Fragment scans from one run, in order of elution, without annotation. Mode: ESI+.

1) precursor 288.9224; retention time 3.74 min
5-25%: 226.1806 | 25-100%: 90.9768, 220.9350

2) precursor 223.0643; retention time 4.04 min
5-25%: 91.0575, 194.9917, 199.9970, 209.0126 | 25-100%: 176.9812, 223.0641

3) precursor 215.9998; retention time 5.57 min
0-5%: 111.1168 | 5-25%: 123.0808, 151.9376 | 25-100%: 87.9772, 173.9889

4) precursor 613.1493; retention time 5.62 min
5-25%: 91.0574, 91.9047, 106.1022, 167.0553, 281.0512, 283.0305, 359.0301, 373.0819, 471.7492 | 25-100%: 223.0638, 225.0429, 285.0097, 299.0622, 355.0710

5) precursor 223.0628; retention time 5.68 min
0-5%: 143.0152 | 5-25%: 91.0574, 164.0818, 207.0325, 209.0115 | 25-100%: 223.0641

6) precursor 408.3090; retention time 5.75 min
5-25%: 108.0422, 136.0732, 150.0891, 164.1051, 178.1204, 192.1363, 206.1520, 236.1623, 248.1632 | 25-100%: 81.0188, 94.0265, 221.1753, 250.1781, 266.1734

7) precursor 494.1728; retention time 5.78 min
25-100%: 77.0370, 77.9283, 85.1014, 90.0109, 91.0575, 107.0831, 128.8702, 212.9464, 237.0809, 275.8995, 283.2645, 347.7367, 359.0287

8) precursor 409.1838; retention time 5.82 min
0-5%: 89.0420, 95.9953, 156.1386, 239.1516, 279.1757, 353.0488 | 5-25%: 91.9051 | 25-100%: 116.0530, 172.1156, 204.0880

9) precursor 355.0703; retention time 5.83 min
0-5%: 93.0368, 266.9978 | 5-25%: 114.0735, 268.9788, 303.0206 | 25-100%: 91.0575, 285.0100, 355.0705

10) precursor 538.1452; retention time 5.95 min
0-5%: 299.0278, 359.0262 | 5-25%: 91.0574, 167.0558, 227.0218, 281.0506, 282.2791, 283.2818, 415.0376, 418.9955, 503.1065 | 25-100%: 223.0641, 225.0432, 299.0622

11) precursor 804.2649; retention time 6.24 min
5-25%: 137.0008, 167.0558, 223.0645, 285.0104, 359.0237, 360.0580 | 25-100%: 91.0575, 299.0620, 355.0717, 359.0653, 467.1026, 468.1036, 541.1255, 542.1228

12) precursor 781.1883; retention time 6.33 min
5-25%: 236.1492, 357.0691 | 25-100%: 781.1880

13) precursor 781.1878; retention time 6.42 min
0-5%: 136.8357, 236.1712, 239.8512, 245.2999, 270.1309, 277.2063, 301.0609 | 5-25%: 91.9016, 91.9071, 236.1489 | 25-100%: 781.1880

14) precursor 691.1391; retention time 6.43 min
5-25%: 91.0576, 91.9049, 225.0623, 227.0409, 300.0610, 301.0596, 302.0615, 303.0568, 356.0732, 357.0681, 358.0696, 359.0669, 360.0639 | 25-100%: 691.1384

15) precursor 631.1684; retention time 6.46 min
5-25%: 91.0577, 225.0627, 285.1257, 301.0581, 358.0704, 359.0658, 548.2248, 591.4023 | 25-100%: 631.1716

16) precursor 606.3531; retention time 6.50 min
0-5%: 257.9552 | 5-25%: 276.9868 | 25-100%: 234.9396, 252.9503

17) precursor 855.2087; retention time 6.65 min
0-5%: 527.3036, 684.7949, 771.2427, 777.3075 | 5-25%: 91.0576, 299.0627, 357.0683, 358.0719, 373.1001, 620.3335, 730.4413 | 25-100%: 855.2053

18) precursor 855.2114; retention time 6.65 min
5-25%: 91.0575, 91.9049, 211.1674, 275.8685, 287.0074, 299.0616, 301.0626, 357.0683, 358.0706, 527.2890, 613.4052, 781.4797 | 25-100%: 855.2066

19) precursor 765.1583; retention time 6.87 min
5-25%: 91.0574, 91.9041, 223.0641, 224.0642, 227.0407, 288.0072, 300.0626, 301.0610, 302.0611, 356.0722, 357.0691, 358.0678, 362.0288 | 25-100%: 765.1566

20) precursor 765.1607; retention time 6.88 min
5-25%: 223.0647, 225.0601, 226.0417, 287.0080, 300.0636, 301.0590, 302.0625, 356.0739, 357.0696, 358.0698, 359.0693, 547.8377 | 25-100%: 91.0575, 765.1575

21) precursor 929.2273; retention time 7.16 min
0-5%: 93.0542, 140.1696, 214.0294, 225.0440, 358.0680, 358.3676, 361.0289, 362.0270 | 5-25%: 91.0575, 167.0556, 169.0530, 356.0707, 357.0703 | 25-100%: 929.2264

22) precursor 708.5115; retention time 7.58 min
0-5%: 139.9032, 175.9687, 398.1270, 529.8754, 553.3362 | 5-25%: 327.0787, 609.4010, 665.4590 | 25-100%: 383.1428, 439.2032, 495.2663, 551.3271, 607.3904, 663.4517

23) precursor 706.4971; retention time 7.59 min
5-25%: 327.0792, 383.1399 | 25-100%: 439.2048, 495.2659, 551.3281, 607.3936, 663.4570

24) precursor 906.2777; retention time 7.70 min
5-25%: 91.0578, 91.9053, 355.0717, 359.0281, 362.9274, 429.0858, 430.9153, 864.2133 | 25-100%: 90.9768, 158.9647, 226.9519

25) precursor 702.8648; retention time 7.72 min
5-25%: 294.9398, 362.9271, 430.9141 | 25-100%: 90.9768, 158.9644, 226.9519

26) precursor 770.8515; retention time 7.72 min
5-25%: 294.9394, 430.9136 | 25-100%: 90.9768, 158.9644, 226.9519, 362.9270

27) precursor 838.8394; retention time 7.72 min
0-5%: 80.9479, 158.0429, 273.3081, 675.9247 | 5-25%: 294.9391, 362.9254, 430.9134 | 25-100%: 90.9768, 158.9645, 226.9519

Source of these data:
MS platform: Q Exactive
Run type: blank
Dataset: Bacillus-Fungus interaction IV
